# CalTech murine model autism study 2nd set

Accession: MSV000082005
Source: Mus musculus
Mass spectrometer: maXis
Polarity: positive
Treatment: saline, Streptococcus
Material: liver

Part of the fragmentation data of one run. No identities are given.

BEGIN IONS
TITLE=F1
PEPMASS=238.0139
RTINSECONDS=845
87.0474 62
143.9527 65
149.9769 57
151.9760 143
164.9856 999
165.9973 118
169.9335 127
174.9814 58
177.9950 265
179.9715 57
182.9942 72
190.9992 136
204.9338 80
208.0077 76
209.0059 94
213.9239 94
231.9297 120
234.9951 154
END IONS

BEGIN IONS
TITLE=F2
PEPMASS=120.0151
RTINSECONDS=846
89.9403 62
90.9479 48
97.0006 79
97.0121 70
98.0023 74
102.9414 84
107.0079 154
108.0144 154
112.0103 74
120.0140 999
END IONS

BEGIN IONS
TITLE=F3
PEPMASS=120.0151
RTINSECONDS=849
97.9939 92
100.9725 73
102.9247 61
107.0069 187
108.0113 61
109.0191 106
110.9371 45
111.0050 148
111.9674 89
114.0093 128
114.9567 75
120.0137 999
END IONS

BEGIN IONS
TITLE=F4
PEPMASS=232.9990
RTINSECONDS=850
115.9572 197
116.9629 116
120.0143 93
133.9679 192
144.9605 221
145.9658 171
151.9773 229
162.9708 354
163.9767 177
164.9851 593
190.9612 372
191.9727 241
192.9798 999
197.0428 102
208.9757 447
209.9810 273
210.9907 90
228.9608 102
END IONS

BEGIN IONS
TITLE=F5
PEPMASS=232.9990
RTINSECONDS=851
129.1319 93
132.9585 102
144.9547 169
146.9978 120
148.9889 169
149.9797 93
152.9797 138
162.9680 217
164.9842 373
177.9809 105
190.9941 117
191.9727 343
192.9817 999
204.0062 99
205.9820 96
208.9646 169
209.9820 301
217.1207 108
END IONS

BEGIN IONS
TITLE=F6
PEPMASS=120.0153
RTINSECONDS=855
82.9977 58
107.0070 58
111.0072 163
112.0198 70
116.9648 47
117.9581 31
120.0137 999
END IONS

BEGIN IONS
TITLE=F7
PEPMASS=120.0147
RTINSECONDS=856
92.0012 124
101.0190 120
105.9379 124
111.0048 209
114.0158 154
116.9614 55
120.0131 999
END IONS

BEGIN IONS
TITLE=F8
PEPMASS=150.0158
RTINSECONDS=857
95.0161 412
104.0081 206
110.0089 268
112.0285 360
122.0223 206
128.9602 268
132.0052 999
132.1018 278
132.9683 391
133.9673 144
140.9481 165
145.9836 206
146.0247 330
150.0154 793
END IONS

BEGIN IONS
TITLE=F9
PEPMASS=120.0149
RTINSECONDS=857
88.9970 32
90.0515 96
98.9465 52
100.9678 52
101.0053 188
106.0166 67
108.0204 72
111.0098 104
112.0254 159
116.9169 49
116.9663 67
117.0070 67
120.0134 999
END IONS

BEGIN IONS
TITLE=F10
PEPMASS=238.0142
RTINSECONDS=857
89.0589 95
146.9732 160
149.9632 98
151.9739 111
157.0424 95
163.0820 108
164.9859 999
168.9819 131
173.0219 108
174.9475 92
177.9905 147
178.9673 124
181.9855 118
183.0007 124
191.0025 291
221.1507 115
233.9127 144
238.0108 279
END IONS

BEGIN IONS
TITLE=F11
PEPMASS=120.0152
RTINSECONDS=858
90.8996 57
98.0009 272
107.0047 49
116.9599 102
120.0164 999
END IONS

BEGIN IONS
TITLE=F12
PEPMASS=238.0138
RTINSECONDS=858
99.0349 117
131.0508 109
135.9855 164
157.9887 120
160.9870 113
162.9885 117
163.9780 124
164.9842 999
165.9861 233
169.9331 120
177.9945 117
183.0024 98
190.9937 211
192.9966 131
196.9808 98
208.0043 262
216.9857 117
227.9160 98
END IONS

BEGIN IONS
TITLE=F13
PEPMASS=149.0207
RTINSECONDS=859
85.0525 253
104.0387 409
105.0335 517
108.0460 217
108.9599 217
123.9850 313
128.0147 229
129.0252 397
130.0875 999
130.9548 325
131.0065 168
131.9756 385
137.0036 313
144.9562 265
149.0189 445
END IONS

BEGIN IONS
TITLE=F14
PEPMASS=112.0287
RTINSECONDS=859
82.9795 99
84.0146 157
87.0033 140
88.0090 130
90.0134 191
90.9472 153
91.0281 112
93.0194 78
93.1021 41
97.0062 126
99.0194 194
101.0074 85
106.0195 130
112.0287 999
END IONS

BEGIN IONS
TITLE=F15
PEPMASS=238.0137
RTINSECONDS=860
129.9695 202
130.9996 134
134.9700 166
146.9742 238
147.9864 170
163.9756 219
164.9855 999
175.9889 176
177.0088 127
177.9953 513
178.9956 225
191.0026 405
206.9944 166
208.0009 349
209.0107 186
216.9747 134
221.0065 114
234.9898 264
END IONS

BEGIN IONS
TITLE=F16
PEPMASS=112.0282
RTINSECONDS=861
75.0085 66
84.0140 125
88.0244 146
89.0027 61
92.9010 59
93.0188 282
93.9455 71
97.0101 66
99.0204 300
100.9442 43
107.0130 73
108.9561 57
109.0104 68
112.0281 999
END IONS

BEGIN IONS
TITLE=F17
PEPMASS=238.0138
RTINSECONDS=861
114.9485 112
116.9389 89
116.9627 89
117.9653 83
118.9415 86
145.9651 89
163.9850 155
164.9588 129
164.9856 999
166.9834 129
177.9972 146
190.9716 103
191.0049 93
204.9251 89
205.8670 96
208.0737 122
221.9860 86
234.9939 165
END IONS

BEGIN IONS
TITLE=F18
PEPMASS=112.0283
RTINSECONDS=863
84.0141 66
88.0039 74
88.0942 76
93.0208 197
97.0078 210
97.0273 66
99.0186 242
102.0282 89
106.0104 74
106.0280 53
108.0048 42
112.0287 999
END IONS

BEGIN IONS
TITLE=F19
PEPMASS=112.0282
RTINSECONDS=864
74.9813 183
88.0199 232
90.0163 129
93.0214 999
98.0074 188
99.0199 168
100.0289 134
100.9432 104
107.0111 213
112.0278 445
END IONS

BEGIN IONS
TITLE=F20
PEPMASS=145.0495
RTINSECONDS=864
74.9527 41
84.0480 47
84.9599 124
85.0316 67
90.9459 65
97.0304 61
99.0424 304
117.9801 41
118.9415 27
120.9647 43
121.9691 57
127.0372 141
128.0307 51
128.1442 45
134.9747 67
136.9848 27
138.0216 55
145.0516 999
END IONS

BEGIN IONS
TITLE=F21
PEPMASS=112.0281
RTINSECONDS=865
74.9341 34
88.0039 73
89.0019 66
93.0201 118
97.9937 57
99.0200 203
100.0322 71
102.0240 59
106.0190 77
107.0216 71
108.0261 73
109.1443 59
112.0282 999
END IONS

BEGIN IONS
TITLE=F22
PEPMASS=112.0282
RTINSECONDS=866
84.0160 107
87.0054 76
88.0030 150
88.0218 82
89.0021 90
90.0039 102
93.0206 243
97.0079 71
98.9456 62
99.0197 93
102.0214 59
103.0273 93
108.9434 51
112.0290 999
END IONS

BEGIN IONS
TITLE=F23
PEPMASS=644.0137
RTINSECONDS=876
225.9098 74
340.9296 87
418.9637 87
448.4893 108
456.9477 74
469.9098 81
484.8917 91
485.3622 71
491.8657 101
493.6884 84
507.1770 87
526.4978 104
544.8634 71
552.1094 87
552.9164 71
573.1279 71
596.6609 84
644.0052 999
END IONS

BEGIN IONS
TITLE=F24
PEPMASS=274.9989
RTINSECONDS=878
120.9133 109
143.9426 114
151.0100 150
182.9492 999
184.0137 209
184.9504 322
188.0143 118
193.9981 136
196.1336 109
202.9637 200
208.9639 127
234.9942 114
235.9876 109
237.0083 109
239.0749 168
258.0184 191
261.0698 109
264.9324 182
END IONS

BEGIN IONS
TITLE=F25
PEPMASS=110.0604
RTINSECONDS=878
86.0073 183
87.0051 714
93.0198 370
95.0102 112
96.0103 843
96.0686 71
96.9939 125
98.8683 54
104.0208 161
105.0130 152
107.0121 54
110.0580 999
END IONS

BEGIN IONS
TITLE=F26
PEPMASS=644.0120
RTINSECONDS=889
222.9191 70
385.6808 70
412.0054 81
417.1601 92
422.8268 78
424.3525 73
439.8702 78
440.5073 67
453.8966 70
455.2199 73
461.4755 70
492.3599 67
494.0280 81
529.4172 70
544.1536 113
558.7289 65
563.3685 65
644.0080 999
END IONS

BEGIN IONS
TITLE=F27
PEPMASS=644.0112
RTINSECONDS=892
173.9943 73
365.8298 67
374.7942 65
375.9725 65
402.3661 65
424.8283 65
445.9911 57
453.8992 108
463.8391 57
485.8464 86
487.3221 78
497.8951 73
499.3598 94
503.9206 67
523.0333 81
554.8664 65
560.9280 65
644.0059 999
END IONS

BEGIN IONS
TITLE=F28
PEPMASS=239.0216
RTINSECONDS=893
81.0678 119
128.0398 132
129.9730 160
149.9621 110
151.9819 150
154.0576 123
159.9837 114
163.9800 105
164.9861 265
177.9971 347
188.9832 233
193.9994 128
207.8564 169
207.9999 123
220.0529 105
233.0043 110
234.9865 219
239.0201 999
END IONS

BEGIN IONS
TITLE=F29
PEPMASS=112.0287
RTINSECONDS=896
90.9466 59
93.0204 156
97.0279 107
99.0193 139
106.0171 120
112.0285 999
END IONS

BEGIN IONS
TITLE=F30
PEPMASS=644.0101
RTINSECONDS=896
83.0230 59
290.3027 74
297.3306 66
336.9393 66
345.8608 77
386.9167 52
401.8039 85
442.3417 48
446.8542 57
450.0245 55
462.4281 59
482.8028 68
484.2848 48
491.5582 61
498.4117 50
500.3796 107
526.4142 55
644.0101 999
END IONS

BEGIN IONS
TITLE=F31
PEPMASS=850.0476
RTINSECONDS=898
172.9979 96
176.9789 96
243.9151 139
299.9203 108
319.9359 201
320.9146 93
431.9500 154
471.9659 93
517.2421 104
541.9906 104
563.9822 104
583.9784 89
608.8824 89
634.7213 147
675.9647 185
808.0065 999
808.9969 170
850.0465 806
END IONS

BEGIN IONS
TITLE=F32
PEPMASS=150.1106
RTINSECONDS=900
88.0733 104
102.0567 83
105.0338 93
116.9704 72
119.9442 61
121.0223 129
125.0086 129
130.0868 126
130.9643 54
132.0035 126
132.1013 172
147.9717 72
150.1121 999
END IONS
